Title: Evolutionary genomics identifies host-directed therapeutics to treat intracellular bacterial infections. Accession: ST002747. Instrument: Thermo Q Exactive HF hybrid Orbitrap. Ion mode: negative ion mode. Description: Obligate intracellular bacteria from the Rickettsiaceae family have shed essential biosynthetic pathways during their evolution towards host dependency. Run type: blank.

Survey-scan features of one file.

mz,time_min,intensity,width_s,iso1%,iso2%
658.4004,5.11,1.3e5,7,-,-
637.3251,5.11,1.1e5,2,-,-
701.4075,5.11,8.5e4,5,-,-
822.6159,5.11,8.1e4,8,-,-
405.3041,5.11,8.0e4,4,-,-
672.4167,5.12,1.7e5,6,68,-
416.2841,5.12,1.4e5,3,-,-
316.1040,5.12,1.2e5,9,-,-
473.4000,5.12,1.1e5,8,-,-
391.2737,5.12,1.0e5,4,-,-
946.6449,5.13,3.1e5,5,62,-
352.2130,5.13,3.0e5,5,-,-
481.4263,5.13,2.9e5,4,33,-
740.3259,5.13,2.6e5,3,37,-
445.2604,5.13,2.1e5,3,29,-
338.1975,5.13,1.8e5,5,-,-
409.2447,5.13,1.6e5,8,-,-
256.0829,5.13,1.4e5,5,-,-
235.1211,5.13,1.4e5,4,-,-
750.5307,5.13,1.2e5,4,-,-
515.3899,5.13,1.1e5,4,-,-
325.1660,5.13,1.0e5,5,-,-
851.6302,5.13,8.7e4,4,-,-
556.3435,5.13,8.1e4,3,-,-
447.2186,5.13,7.7e4,5,-,-
298.1299,5.14,3.0e5,6,-,-
726.3884,5.14,2.9e5,5,-,-
221.1542,5.14,2.8e5,7,-,-
433.3354,5.14,2.8e5,7,34,-
445.3539,5.14,2.6e5,6,-,-
960.6620,5.14,2.6e5,4,41,-
754.3417,5.14,2.3e5,4,-,-
764.5463,5.14,2.3e5,4,51,-
881.6328,5.14,2.2e5,5,59,-
292.1919,5.14,2.1e5,6,-,-
1534.2913,5.14,1.3e5,4,88,-
820.6662,5.14,1.3e5,2,-,-
535.3861,5.14,1.3e5,6,-,-
785.3480,5.14,1.2e5,2,-,-
677.3911,5.14,1.2e5,6,-,-
963.6358,5.14,1.2e5,4,-,-
311.1860,5.14,1.2e5,4,-,-
611.4893,5.14,1.2e5,7,-,-
421.2991,5.14,1.2e5,5,-,-
226.0901,5.14,1.1e5,6,-,-
277.1812,5.14,1.0e5,9,-,-
307.0777,5.14,1.0e5,8,-,-
328.2365,5.14,9.8e4,16,-,-
407.2833,5.14,9.7e4,5,-,-
356.1713,5.14,7.9e4,5,-,-
756.3201,5.14,2.3e5,3,-,-
932.6301,5.14,1.7e5,4,-,-
854.6136,5.14,1.6e5,5,-,-
705.5673,5.14,1.5e5,12,-,-
1028.6483,5.14,1.2e5,4,61,-
471.3844,5.14,1.1e5,4,-,-
393.3742,5.14,1.1e5,9,-,-
640.5251,5.14,1.1e5,8,-,-
488.3598,5.14,1.1e5,5,-,-
323.1864,5.14,1.0e5,7,-,-
795.6485,5.15,2.3e5,4,-,-
1110.2927,5.15,2.1e5,3,69,-
289.0870,5.15,1.2e5,7,-,-
708.5281,5.15,1.1e5,7,-,-
373.2597,5.15,9.1e4,30,-,-
239.1286,5.15,9.0e4,22,-,-
785.6479,5.15,8.2e4,2,-,-
634.3460,5.15,7.7e4,10,-,-
770.3366,5.16,2.1e5,3,42,-
850.6262,5.16,2.0e5,4,-,-
287.9943,5.16,1.8e5,12,-,-
794.3482,5.16,1.3e5,3,-,-
467.4468,5.16,1.1e5,7,-,-
799.6648,5.16,1.1e5,4,-,-
854.2924,5.16,2.1e5,3,-,-
696.3016,5.16,1.7e5,5,-,-
682.5714,5.17,8.7e4,6,-,-
390.2945,5.17,7.7e4,5,-,-
778.3787,5.19,1.6e5,4,-,-
700.4140,5.19,7.3e4,2,-,-
737.3305,5.21,1.6e5,4,-,-
940.5536,5.21,9.2e4,2,-,-
579.5365,5.21,7.6e4,3,-,-
1254.7672,5.21,1.6e5,3,93,-
802.3018,5.21,1.3e5,4,-,-
788.3279,5.21,1.1e5,3,-,-
915.6008,5.22,1.9e5,4,60,-
1228.7540,5.22,7.3e4,1,-,-
1191.7719,5.22,2.0e5,4,75,40
354.3460,5.22,1.1e5,5,-,-
859.5531,5.22,1.1e5,3,-,-
766.5174,5.22,8.8e4,3,-,-
680.3052,5.23,1.5e5,4,-,-
873.5696,5.23,9.0e4,3,-,-
970.5747,5.23,8.0e4,2,-,-
755.3010,5.24,2.4e5,4,48,-
437.4001,5.24,8.9e4,3,-,-
752.3271,5.24,8.8e4,2,-,-
674.3338,5.24,8.5e4,3,-,-
355.1875,5.24,1.5e5,2,-,-
759.5011,5.24,1.4e5,6,-,-
762.4755,5.25,1.9e5,8,75,-
465.3242,5.25,1.3e5,8,-,-
760.5078,5.25,1.1e5,4,-,-
455.2505,5.25,8.2e4,7,-,-
689.5367,5.25,7.9e4,5,-,-
310.2835,5.25,7.3e4,16,-,-
797.6043,5.25,7.2e4,4,-,-
327.1804,5.25,6.9e4,3,-,-
353.2004,5.25,2.2e5,5,-,-
445.2216,5.25,1.8e5,5,-,-
358.9951,5.25,1.7e5,10,-,-
747.4311,5.25,1.4e5,12,-,-
826.5618,5.25,1.2e5,4,-,-
785.3481,5.25,1.2e5,4,-,-
969.5690,5.25,1.2e5,4,-,-
286.9119,5.25,9.9e4,6,-,-
397.2266,5.25,9.2e4,8,-,-
255.2408,5.25,9.0e4,9,-,-
700.4152,5.25,8.6e4,11,-,-
745.4867,5.25,8.4e4,4,-,-
666.5403,5.25,8.0e4,26,-,-
440.3100,5.25,7.8e4,12,-,-
352.9779,5.25,7.7e4,6,-,-
473.2429,5.25,7.6e4,5,-,-
673.4824,5.26,2.5e5,5,36,-
840.5779,5.26,2.2e5,3,-,-
373.0106,5.26,2.1e5,5,-,-
469.2660,5.26,2.1e5,5,-,-
700.4825,5.26,2.0e5,5,-,-
720.4979,5.26,1.9e5,4,-,-
493.3599,5.26,1.8e5,7,35,-
658.3678,5.26,1.4e5,9,-,-
735.4557,5.26,1.4e5,5,-,-
471.3848,5.26,1.2e5,6,-,-
529.3866,5.26,1.1e5,4,-,-
284.9906,5.26,1.1e5,4,-,-
659.3684,5.26,9.4e4,3,-,-
446.3562,5.26,7.0e4,11,-,-
393.1718,5.26,6.9e4,9,-,-
450.3150,5.27,1.8e5,5,-,-
291.0076,5.27,1.6e5,5,-,-
332.2700,5.27,1.3e5,4,-,-
292.8917,5.27,1.2e5,3,-,-
665.2696,5.27,1.1e5,5,-,-
405.2678,5.27,1.1e5,3,-,-
443.3383,5.27,1.0e5,3,-,-
455.0142,5.27,1.0e5,9,-,-
913.5826,5.27,9.3e4,2,-,-
381.2314,5.27,8.2e4,3,-,-
420.3227,5.27,7.7e4,5,-,-
833.3435,5.27,7.0e4,4,-,-
719.5149,5.28,1.9e5,3,-,-
789.5494,5.28,1.5e5,4,-,-
337.2055,5.28,1.1e5,6,-,-
440.9982,5.28,1.0e5,16,-,-
667.5143,5.28,9.9e4,4,-,-
789.4780,5.28,9.5e4,4,-,-
439.2839,5.28,9.4e4,6,-,-
312.2904,5.28,8.8e4,3,-,-
377.2589,5.28,7.8e4,8,-,-
819.2895,5.28,2.0e5,5,63,-
301.2174,5.28,1.0e5,12,-,-
251.2016,5.28,9.1e4,6,-,-
796.3890,5.29,1.5e5,3,-,-
535.3862,5.29,1.1e5,11,-,-
819.5518,5.29,8.2e4,4,-,-
837.2792,5.30,1.4e5,2,-,-
884.5660,5.30,1.2e5,8,-,-
365.2674,5.30,9.9e4,6,-,-
467.3047,5.30,6.9e4,8,-,-
699.4776,5.30,2.7e5,7,-,-
301.7870,5.30,1.7e5,1,-,-
793.5361,5.30,1.7e5,5,-,-
773.5463,5.30,1.4e5,9,-,-
783.3326,5.30,1.2e5,3,-,-
763.5981,5.30,1.1e5,3,-,-
811.4060,5.30,8.5e4,2,-,-
529.3868,5.31,9.2e4,8,-,-
626.5088,5.31,9.0e4,11,-,-
404.3096,5.31,8.8e4,8,-,-
940.5521,5.31,7.8e4,4,-,-
549.5260,5.31,2.8e5,4,42,-
872.5654,5.31,2.0e5,5,52,-
858.5501,5.31,1.7e5,6,62,-
438.2944,5.31,8.7e4,16,-,-
875.5395,5.31,7.7e4,4,-,-
778.5530,5.32,1.4e5,9,-,-
416.2843,5.32,7.0e4,3,-,-
792.5689,5.33,2.1e5,4,-,-
766.5178,5.33,8.5e4,3,-,-
375.1791,5.33,7.1e4,8,-,-
295.2642,5.33,6.8e4,7,-,-
432.3152,5.34,1.9e5,3,31,-
610.3013,5.34,1.2e5,3,-,-
791.3736,5.34,7.1e4,4,-,-
663.5204,5.35,8.8e4,4,-,-
784.3445,5.35,7.3e4,3,-,-
688.4936,5.36,1.6e5,9,56,-
558.3293,5.36,6.8e4,4,-,-
